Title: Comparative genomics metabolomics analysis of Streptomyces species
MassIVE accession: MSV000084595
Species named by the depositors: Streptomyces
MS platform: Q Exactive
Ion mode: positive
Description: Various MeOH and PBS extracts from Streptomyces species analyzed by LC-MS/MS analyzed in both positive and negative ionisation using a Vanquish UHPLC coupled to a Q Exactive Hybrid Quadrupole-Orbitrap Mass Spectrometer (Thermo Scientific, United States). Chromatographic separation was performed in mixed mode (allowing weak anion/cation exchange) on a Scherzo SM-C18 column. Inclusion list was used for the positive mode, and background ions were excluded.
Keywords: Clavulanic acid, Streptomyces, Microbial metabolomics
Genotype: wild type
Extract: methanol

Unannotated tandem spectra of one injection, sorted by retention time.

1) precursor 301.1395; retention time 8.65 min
70.0658 65
72.0815 15
83.0498 18
84.0450 22
84.0813 23
86.0970 63
96.0812 12
97.0290 11
98.0605 36
102.0554 13
105.0703 13
109.0287 20
110.0604 33
116.0709 100
119.0494 35
126.0552 25
139.0865 14
141.1021 17
144.0658 12
151.0503 16
152.0707 80
156.0656 16
157.0757 16
158.0802 26
167.0810 14
169.0601 73
175.0875 12
176.0907 19
211.1079 27
212.1286 12
230.1386 31
237.1234 58
255.1336 58
258.1339 18
283.0772 12
283.1288 76

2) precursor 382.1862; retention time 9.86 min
81.0704 10
86.0970 16
93.0704 16
95.0495 10
95.0860 27
105.0703 22
112.0396 13
120.0810 35
121.0651 17
123.0806 39
124.0395 12
126.0552 100
133.0650 15
138.0186 15
138.0912 14
163.0753 15
165.0912 10
170.0448 10
178.0500 28
198.1127 10
204.1021 17
206.0811 11
224.0915 13
232.0970 31
242.1020 11
248.1281 43
250.1072 24
261.1494 24
264.1230 13
318.1702 11
322.1413 13
336.1828 13
346.1645 11
350.1378 12
364.1738 22
382.1834 56

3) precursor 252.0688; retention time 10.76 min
73.0655 4
74.0688 2
124.0220 13
125.0255 12
152.0166 16
153.0201 22
180.0115 50
181.0147 100

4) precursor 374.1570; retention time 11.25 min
73.0655 3
84.0451 3
86.0971 2
88.0763 3
95.0496 2
101.0601 4
105.0703 8
116.0708 3
121.0651 4
138.0914 3
162.0762 4
163.0798 2
185.0711 100
203.0703 7
213.0659 55
314.1287 27
326.3418 4
356.1404 3
356.2787 3
374.1556 40

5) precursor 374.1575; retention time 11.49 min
73.0655 2
101.0601 3
105.0703 13
138.0914 3
143.0857 3
171.0805 3
189.0911 4
199.0874 3
217.0861 14
235.0962 3
252.0845 3
258.1185 3
296.0742 100
314.1356 2
333.0945 4
374.1578 85

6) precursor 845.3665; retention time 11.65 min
192.0270 14
268.0946 31
286.1050 100
402.1521 14
434.1792 28

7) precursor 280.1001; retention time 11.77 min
83.0861 6
124.0217 20
152.0165 36
180.0114 100
208.0218 2
219.0561 2
220.0600 5
232.0790 6
247.1023 3
262.1259 50
280.0996 95

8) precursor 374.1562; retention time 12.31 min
81.0705 1
86.0970 2
95.0861 2
101.0602 1
103.0546 1
105.0703 4
106.0735 1
121.0647 2
123.0807 2
167.0604 6
185.0711 52
213.0660 16
223.0740 3
251.0760 1
252.0844 14
286.1778 1
296.0748 4
296.1182 5
302.1737 3
314.1288 53
330.1674 2
356.1401 2
374.1559 100

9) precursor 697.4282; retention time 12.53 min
95.0499 3
105.0704 4
123.0807 3
182.0827 2
273.1471 2
387.2426 2
515.2990 24
516.3019 67
517.3050 100
628.3926 4
629.3942 13

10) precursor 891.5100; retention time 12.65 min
72.9350 4
97.1309 4
100.9758 3
107.1218 4
151.0731 17
152.0757 5
196.0580 11
197.0612 5
223.1313 8
224.1336 5
225.1374 5
281.8207 4
318.1980 3
332.8121 4
355.6755 4
378.1898 6
379.1929 12
380.1946 11
396.1993 14
397.2023 27
398.2061 17
399.2060 8
488.2783 4
515.2965 6
516.3030 21
517.3033 26
518.3110 16
557.1273 4
620.7450 4
736.4379 4
830.0499 5
891.5170 100

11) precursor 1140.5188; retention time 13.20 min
132.0035 5
202.0815 6
215.0683 4
246.0714 11
247.0748 3
256.0943 9
257.0972 3
270.0710 2
279.0843 17
280.0875 5
348.1546 44
349.1579 20
364.1497 9
365.1526 3
392.1444 13
393.1475 6
410.1551 100
411.1585 49

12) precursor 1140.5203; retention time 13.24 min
132.0033 6
202.0815 8
215.0680 4
228.0611 2
246.0713 15
247.0739 2
256.0943 10
257.0981 3
270.0721 2
279.0840 17
280.0877 5
348.1547 45
349.1577 20
364.1491 6
365.1518 4
392.1447 15
393.1478 6
410.1551 100
411.1585 48

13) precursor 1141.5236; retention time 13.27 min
132.0032 7
183.0763 2
202.0816 10
215.0679 3
228.0615 2
246.0714 13
247.0755 2
256.0945 9
257.0980 3
279.0844 18
280.0874 4
348.1548 43
349.1581 19
364.1500 7
365.1550 3
392.1447 14
393.1479 7
410.1551 100
411.1586 50

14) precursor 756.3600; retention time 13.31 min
184.0734 4
205.0848 2
224.0894 17
225.0931 10
226.0936 7
248.0891 17
249.0928 15
250.0943 7
256.0947 2
257.0983 5
258.1029 2
264.0844 3
265.0874 4
292.0784 3
293.0834 3
310.0887 19
311.0927 15
312.0954 17
313.0963 6
326.1727 14
327.1761 23
328.1798 13
329.1799 4
343.1721 2
369.1449 2
370.1610 3
371.1660 3
372.1671 4
388.1224 2
388.1728 55
389.1766 100
390.1794 96
391.1822 48
583.1658 2

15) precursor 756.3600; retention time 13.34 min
86.0971 3
91.9245 4
114.0667 4
157.1223 4
184.0728 6
202.0834 3
205.0847 4
224.0896 20
225.0934 19
226.0937 5
248.0894 21
249.0922 14
250.0957 7
256.0951 5
257.0973 4
258.1004 3
264.0854 4
265.0886 3
292.0782 3
294.0850 3
310.0881 20
311.0927 21
312.0952 14
313.0973 6
326.1730 15
327.1765 23
328.1783 17
329.1841 7
343.1712 4
371.1663 8
388.1731 60
389.1767 99
390.1800 100
391.1345 4
391.1820 49
590.4518 3

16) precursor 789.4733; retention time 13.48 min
87.0445 5
124.0121 3
132.0033 15
183.0755 15
184.0739 14
198.0875 5
201.0854 4
202.0811 30
216.0973 53
227.0663 14
228.0618 4
237.1100 6
240.2434 3
242.0544 3
242.0779 8
246.0714 14
256.0951 7
260.0880 12
278.7396 3
279.0855 13
328.1552 3
348.1541 17
362.1719 11
392.1465 6
406.1597 4
410.1553 72
424.1728 72
520.8485 4
593.2281 3
745.4884 7
771.4605 7
789.4756 100

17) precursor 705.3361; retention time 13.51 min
184.0736 6
205.0843 3
224.0892 5
262.0687 38
270.1112 2
326.1747 2
340.1523 100
388.1733 28

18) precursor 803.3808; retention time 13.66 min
132.0032 7
200.0657 5
215.0680 5
216.0974 7
256.0942 15
260.0869 14
266.0758 2
279.0841 26
284.0883 2
292.0936 2
346.0876 2
362.1702 67
378.1653 8
406.1603 23
424.1721 100

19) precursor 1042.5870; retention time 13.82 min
270.1099 11
418.1287 16
418.1832 37
647.3921 100

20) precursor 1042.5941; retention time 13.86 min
126.9192 3
141.8634 3
207.0310 2
235.0417 3
270.1097 16
418.1292 8
418.1826 41
426.7475 3
467.7035 3
539.9362 3
647.3915 100
784.4196 3

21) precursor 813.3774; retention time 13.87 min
139.0366 5
184.0734 5
192.0267 21
193.0303 7
252.0844 4
270.1100 100
271.1133 53
272.1158 20
386.1575 7
387.1610 7
388.1637 4
402.1525 5
418.1834 11
419.1868 11
420.1635 5
420.1846 5

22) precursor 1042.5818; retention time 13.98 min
270.1099 3
388.1754 2
404.1684 3
418.1831 11
419.2548 3
647.3919 100
661.4081 15
662.4089 5
663.4121 3
773.5570 2

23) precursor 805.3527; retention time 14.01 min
161.0186 14
183.0760 3
202.0815 14
205.0833 3
227.0664 4
228.0605 3
246.0717 6
292.0919 100
388.1734 38
408.1400 2
410.1548 26
440.1657 16

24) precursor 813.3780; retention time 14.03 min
86.0970 4
139.0371 5
184.0732 17
185.0767 2
192.0269 24
193.0302 8
224.0892 3
252.0847 5
270.1101 100
271.1134 60
272.1159 24
386.1570 9
387.1609 7
388.1681 8
402.1533 4
418.1847 9
419.1880 8
420.1641 12

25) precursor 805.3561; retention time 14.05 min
161.0187 11
183.0755 3
202.0815 15
205.0844 2
227.0652 2
228.0623 4
246.0711 5
292.0920 100
388.1733 34
410.1557 22
440.1646 14

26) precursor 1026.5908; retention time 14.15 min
165.0529 2
166.0558 2
178.0843 4
180.1002 5
196.0944 3
205.0834 12
206.0876 4
224.0899 5
225.0907 2
388.1731 99
389.1780 82
390.1809 27
420.2615 2
661.4084 38
662.4107 87
663.4143 100

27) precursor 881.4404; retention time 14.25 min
95.0862 3
123.0807 3
178.0839 3
201.0891 3
205.0837 4
224.0890 10
289.1775 12
290.1822 4
316.0945 12
334.1048 6
388.1735 39
389.1776 22
444.1990 2
516.2573 76
517.1920 59
517.2598 100

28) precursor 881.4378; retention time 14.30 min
123.0807 4
201.0891 3
205.0837 6
224.0897 10
289.1776 10
290.1813 4
316.0943 14
334.1043 7
388.1737 38
389.1766 16
516.2580 86
517.1920 55
517.2596 100

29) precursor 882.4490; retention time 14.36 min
89.0605 2
123.0807 2
178.0838 2
224.0901 9
289.1776 8
290.1811 4
316.0957 15
334.1049 6
388.1727 27
389.1794 10
516.2579 70
517.1921 50
517.2598 100

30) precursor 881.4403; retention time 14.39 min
95.0857 3
123.0807 4
178.0855 3
205.0834 3
224.0892 8
225.0925 2
283.2634 2
289.1766 12
290.1797 5
311.2948 4
316.0951 16
334.1049 7
388.1731 34
388.7397 2
389.1761 9
461.5162 2
516.2573 85
517.1920 65
517.2595 100
772.1606 3

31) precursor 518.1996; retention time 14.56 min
71.0866 3
81.0705 4
83.0612 3
95.0864 5
123.0811 8
178.0847 11
187.0737 7
202.1084 7
209.0807 3
224.0895 100
224.1104 6
227.1288 8
291.1728 3
313.2747 7
316.0971 4
317.0973 8
317.1743 4
335.1103 4
388.1744 11
483.3711 5
518.1957 64

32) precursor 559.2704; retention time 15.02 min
80.9842 2
95.0860 3
101.0600 2
105.0702 2
123.0426 4
123.0811 3
165.0161 7
194.0811 5
202.1079 2
204.0624 3
224.0895 11
225.0924 7
228.0627 4
275.1165 3
343.8036 3
358.1661 3
375.1313 13
388.1391 22
417.1437 7
461.2732 5
473.1946 7
488.2195 16
501.3699 4
502.2392 3
516.2544 4
517.2597 92
527.1392 4
559.2695 100

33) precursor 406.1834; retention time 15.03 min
78.9169 3
100.9423 3
203.0541 5
204.0644 4
224.0884 5
270.1087 5
272.1165 8
326.1716 4
344.1807 10
360.1669 5
360.3212 4
388.1719 11
406.1877 100

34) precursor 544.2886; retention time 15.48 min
83.0611 12
123.0422 44
147.1849 15
161.0186 96
205.0088 100
205.2566 13
232.1528 15
239.1270 13
281.1253 16
293.0970 16
321.0721 16
343.0392 17
407.1585 33
437.9513 17
447.1812 17
461.1970 19
473.1926 74
475.2101 41
476.2156 41
487.2503 34
489.2274 28
504.2483 68
515.2458 35
516.2498 25
517.2672 21
519.2719 55
532.2480 27

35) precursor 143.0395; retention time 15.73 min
70.0133 11
78.9977 6
79.0185 81
88.0237 38
97.0081 40
97.0289 3
102.0133 4
118.9677 2
120.0238 100
125.0236 2
